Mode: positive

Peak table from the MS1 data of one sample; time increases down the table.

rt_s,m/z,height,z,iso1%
906,286.899,2.3e1,-,-
906,467.249,5.6e1,-,-
906,508.449,5.0e1,-,-
906,606.552,3.5e1,-,-
906,353.250,2.3e1,-,-
906,734.385,2.0e1,-,-
906,652.633,1.6e1,-,-
906,125.976,1.5e1,-,-
907,302.966,5.1e1,-,-
907,622.570,4.4e1,-,-
907,239.229,3.1e1,-,-
907,114.019,2.9e1,-,-
907,565.503,2.4e1,-,-
907,537.487,2.0e1,-,-
907,553.506,2.0e1,-,-
907,647.586,1.8e1,-,-
907,470.439,1.5e1,-,-
907,449.241,4.8e1,-,-
907,534.456,4.5e1,-,-
907,506.446,4.2e1,-,-
907,101.510,4.2e1,-,-
907,608.564,3.6e1,-,-
907,554.386,2.9e1,-,-
907,596.568,2.8e1,-,-
907,509.242,2.7e1,-,-
907,560.479,2.5e1,-,-
907,991.455,2.5e1,-,-
907,146.980,2.3e1,-,-
907,544.162,2.1e1,-,-
907,970.509,1.7e1,-,-
908,522.462,5.3e1,-,-
908,529.221,3.4e1,-,-
908,100.963,2.5e1,-,-
908,614.523,1.5e1,-,-
908,113.518,1.5e1,-,-
908,483.430,1.4e1,-,-
908,243.876,7.7e1,-,-
908,508.461,3.0e1,-,-
908,572.464,2.4e1,-,-
908,563.490,2.1e1,-,-
908,101.970,1.3e1,-,-
909,182.964,7.0e1,-,-
909,115.970,5.7e1,-,-
909,284.903,4.2e1,-,-
909,604.542,3.8e1,-,-
909,540.506,3.6e1,-,-
909,676.612,2.2e1,-,-
909,684.117,1.8e1,-,-
909,492.423,1.8e1,-,-
909,536.479,4.6e1,-,-
909,245.877,4.0e1,-,-
909,165.989,3.8e1,-,-
909,110.021,3.3e1,-,-
909,672.590,2.1e1,-,-
910,141.956,3.5e1,-,-
910,615.353,2.8e1,-,-
910,523.187,1.4e1,-,-
910,617.374,6.9e1,-,-
910,145.956,6.0e1,-,-
910,634.568,4.0e1,-,-
910,496.453,3.7e1,-,-
910,616.537,3.1e1,-,-
910,633.367,3.0e1,-,-
910,619.542,2.9e1,-,-
910,715.132,2.6e1,-,-
910,652.620,2.1e1,-,-
910,601.358,2.0e1,-,-
910,511.462,1.6e1,-,-
911,600.372,6.2e1,-,-
911,471.302,4.6e1,-,-
911,101.514,3.8e1,-,-
911,529.222,3.6e1,-,-
911,494.444,3.1e1,-,-
911,114.018,3.0e1,-,-
911,544.442,2.6e1,-,-
911,484.456,2.5e1,-,-
911,480.411,2.5e1,-,-
911,678.631,1.7e1,-,-
911,103.961,1.5e1,-,-
911,617.363,5.7e1,-,-
911,515.327,5.4e1,-,-
911,548.470,3.8e1,-,-
911,616.356,3.5e1,-,-
911,138.981,3.1e1,-,-
911,509.443,2.0e1,-,-
911,313.889,1.9e1,-,-
911,866.471,1.9e1,-,-
911,663.594,1.6e1,-,-
911,732.675,1.5e1,-,-
912,100.016,6.6e1,-,-
912,510.466,3.9e1,-,-
912,648.585,3.9e1,-,-
912,551.507,3.1e1,-,-
912,542.178,2.6e1,-,-
912,576.509,3.7e1,-,-
912,582.552,2.9e1,-,-
912,113.970,2.2e1,-,-
912,470.446,1.8e1,-,-
912,504.414,1.5e1,-,-
913,618.554,4.2e1,-,-
